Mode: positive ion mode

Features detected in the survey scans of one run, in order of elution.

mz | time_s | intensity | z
417.312 | 1006 | 5.6e1 | -
670.588 | 1006 | 1.4e2 | -
584.498 | 1006 | 1.2e2 | -
583.583 | 1006 | 9.3e1 | -
703.528 | 1006 | 7.7e1 | -
582.476 | 1006 | 7.4e1 | -
645.499 | 1006 | 5.4e1 | -
584.599 | 1006 | 5.0e1 | -
638.638 | 1007 | 1.2e2 | -
627.521 | 1007 | 1.1e2 | -
453.405 | 1007 | 1.0e2 | -
701.568 | 1007 | 9.6e1 | -
616.453 | 1007 | 9.0e1 | -
681.571 | 1007 | 7.0e1 | -
660.623 | 1007 | 1.5e2 | -
424.366 | 1007 | 1.4e2 | -
449.377 | 1007 | 1.2e2 | -
513.406 | 1007 | 9.8e1 | -
692.678 | 1007 | 9.2e1 | -
484.477 | 1007 | 8.7e1 | -
611.620 | 1007 | 6.9e1 | -
402.289 | 1007 | 5.8e1 | -
673.522 | 1007 | 4.5e1 | -
389.277 | 1007 | 4.5e1 | -
352.302 | 1007 | 4.4e1 | -
526.530 | 1008 | 1.5e2 | -
530.449 | 1008 | 1.4e2 | -
539.523 | 1008 | 1.4e2 | -
517.425 | 1008 | 1.4e2 | -
451.386 | 1008 | 1.3e2 | -
569.461 | 1008 | 1.1e2 | -
497.481 | 1008 | 9.3e1 | -
366.317 | 1008 | 7.9e1 | -
717.566 | 1008 | 7.9e1 | -
706.686 | 1008 | 7.3e1 | -
789.593 | 1008 | 5.6e1 | -
385.289 | 1008 | 4.6e1 | -
474.388 | 1008 | 1.0e2 | -
740.636 | 1008 | 9.5e1 | -
645.595 | 1008 | 9.4e1 | -
653.530 | 1008 | 8.2e1 | -
367.309 | 1008 | 6.9e1 | -
513.516 | 1008 | 6.8e1 | -
644.473 | 1008 | 5.7e1 | -
542.558 | 1008 | 5.5e1 | -
368.313 | 1008 | 5.0e1 | -
336.286 | 1008 | 4.8e1 | -
523.481 | 1009 | 1.5e2 | -
633.598 | 1009 | 1.3e2 | -
850.235 | 1009 | 1.3e2 | -
659.509 | 1009 | 1.2e2 | -
703.538 | 1009 | 1.1e2 | -
852.232 | 1009 | 7.9e1 | -
689.646 | 1009 | 6.2e1 | -
514.530 | 1009 | 5.7e1 | -
521.475 | 1009 | 1.6e2 | -
445.323 | 1009 | 1.5e2 | -
498.394 | 1009 | 1.5e2 | -
459.351 | 1009 | 1.3e2 | -
623.603 | 1009 | 1.2e2 | -
568.460 | 1009 | 1.1e2 | -
488.399 | 1009 | 1.1e2 | -
649.629 | 1009 | 1.0e2 | -
380.321 | 1009 | 1.0e2 | -
381.318 | 1009 | 8.5e1 | -
638.543 | 1009 | 7.6e1 | -
697.581 | 1009 | 7.6e1 | -
754.653 | 1009 | 7.2e1 | -
472.377 | 1009 | 5.5e1 | -
427.392 | 1009 | 5.4e1 | -
499.503 | 1009 | 3.9e1 | -
557.449 | 1010 | 1.5e2 | -
684.584 | 1010 | 1.4e2 | -
477.409 | 1010 | 1.3e2 | -
465.401 | 1010 | 1.2e2 | -
643.555 | 1010 | 1.2e2 | -
501.404 | 1010 | 1.1e2 | -
437.382 | 1010 | 1.0e2 | -
540.436 | 1010 | 9.6e1 | -
446.344 | 1010 | 7.3e1 | -
790.576 | 1010 | 7.1e1 | -
554.444 | 1010 | 7.0e1 | -
679.676 | 1010 | 6.3e1 | -
420.352 | 1010 | 5.7e1 | -
766.663 | 1010 | 3.9e1 | -
491.425 | 1010 | 1.3e2 | -
587.517 | 1010 | 1.1e2 | -
652.650 | 1010 | 1.0e2 | -
439.387 | 1010 | 9.7e1 | -
426.393 | 1010 | 9.0e1 | -
610.511 | 1010 | 8.4e1 | -
625.507 | 1010 | 7.7e1 | -
728.570 | 1010 | 7.4e1 | -
788.598 | 1010 | 6.6e1 | -
661.489 | 1010 | 6.5e1 | -
383.330 | 1010 | 4.9e1 | -
610.606 | 1011 | 1.5e2 | -
531.435 | 1011 | 1.5e2 | -
410.349 | 1011 | 1.4e2 | -
678.649 | 1011 | 1.3e2 | -
559.485 | 1011 | 1.3e2 | -
545.470 | 1011 | 1.3e2 | -
465.408 | 1011 | 1.2e2 | -
617.560 | 1011 | 1.2e2 | -
515.414 | 1011 | 1.0e2 | -
425.375 | 1011 | 9.3e1 | -
497.371 | 1011 | 8.2e1 | -
541.538 | 1011 | 7.7e1 | -
745.572 | 1011 | 6.7e1 | -
557.089 | 1011 | 4.5e1 | -
662.632 | 1011 | 1.6e2 | 1
598.506 | 1011 | 1.1e2 | -
688.642 | 1011 | 1.0e2 | -
422.367 | 1011 | 9.4e1 | -
696.608 | 1011 | 9.4e1 | -
692.669 | 1011 | 9.3e1 | -
514.520 | 1011 | 6.3e1 | -
519.138 | 1011 | 6.1e1 | -
481.436 | 1012 | 1.4e2 | -
657.554 | 1012 | 1.3e2 | -
629.541 | 1012 | 1.2e2 | -
557.455 | 1012 | 1.2e2 | -
516.443 | 1012 | 1.2e2 | -
641.535 | 1012 | 1.1e2 | -
476.416 | 1012 | 1.1e2 | -
724.608 | 1012 | 9.0e1 | -
273.169 | 1012 | 8.4e1 | -
612.169 | 1012 | 7.9e1 | -
497.385 | 1012 | 6.2e1 | -
541.135 | 1012 | 6.0e1 | -
406.334 | 1012 | 5.4e1 | -
639.654 | 1012 | 5.2e1 | -
551.174 | 1012 | 5.2e1 | -
352.307 | 1012 | 5.0e1 | -
417.313 | 1012 | 4.8e1 | -
431.326 | 1012 | 4.7e1 | -
552.177 | 1012 | 4.6e1 | -
521.468 | 1012 | 1.6e2 | -
503.417 | 1012 | 1.4e2 | -
641.549 | 1012 | 1.2e2 | -
447.359 | 1012 | 1.2e2 | -
439.395 | 1012 | 9.9e1 | -
682.592 | 1012 | 9.6e1 | -
596.489 | 1012 | 9.5e1 | -
448.382 | 1012 | 8.6e1 | -
443.333 | 1012 | 8.5e1 | -
415.303 | 1012 | 7.9e1 | -
486.395 | 1012 | 7.8e1 | -
421.343 | 1012 | 5.9e1 | -
600.537 | 1013 | 1.4e2 | -
698.599 | 1013 | 1.4e2 | -
533.467 | 1013 | 1.3e2 | -
473.368 | 1013 | 1.1e2 | -
513.506 | 1013 | 8.0e1 | -
469.367 | 1013 | 7.8e1 | -
716.679 | 1013 | 6.9e1 | -
550.172 | 1013 | 6.9e1 | -
367.313 | 1013 | 6.8e1 | -
395.334 | 1013 | 6.6e1 | -
689.669 | 1013 | 4.9e1 | -
485.378 | 1013 | 1.5e2 | -
712.609 | 1013 | 1.2e2 | -
527.425 | 1013 | 1.2e2 | -
357.260 | 1013 | 1.2e2 | -
678.665 | 1013 | 1.1e2 | -
596.481 | 1013 | 9.3e1 | -
273.166 | 1013 | 7.3e1 | -
647.487 | 1013 | 5.2e1 | -
741.641 | 1013 | 4.7e1 | -
589.525 | 1014 | 1.5e2 | -
475.387 | 1014 | 1.1e2 | -
497.474 | 1014 | 1.0e2 | -
612.178 | 1014 | 6.2e1 | -
782.645 | 1014 | 5.2e1 | -
462.395 | 1014 | 1.2e2 | -
686.635 | 1014 | 1.2e2 | -
541.432 | 1014 | 9.4e1 | -
403.302 | 1014 | 7.5e1 | -
383.327 | 1014 | 6.8e1 | -
625.637 | 1014 | 6.5e1 | -
102.091 | 1014 | 5.9e1 | -
528.544 | 1014 | 5.3e1 | -
490.426 | 1015 | 1.4e2 | -
647.608 | 1015 | 1.1e2 | -
696.622 | 1015 | 1.0e2 | -
652.660 | 1015 | 9.7e1 | -
759.213 | 1015 | 9.6e1 | -
474.388 | 1015 | 9.4e1 | -
666.675 | 1015 | 8.9e1 | -
644.481 | 1015 | 6.7e1 | -
542.434 | 1015 | 1.6e2 | -
605.568 | 1015 | 1.5e2 | -
682.609 | 1015 | 9.6e1 | -
423.349 | 1015 | 9.2e1 | -
555.563 | 1015 | 7.8e1 | -
457.350 | 1015 | 7.2e1 | -
556.565 | 1015 | 7.2e1 | -
411.353 | 1015 | 6.9e1 | -
541.547 | 1015 | 6.4e1 | -
452.404 | 1016 | 1.6e2 | -
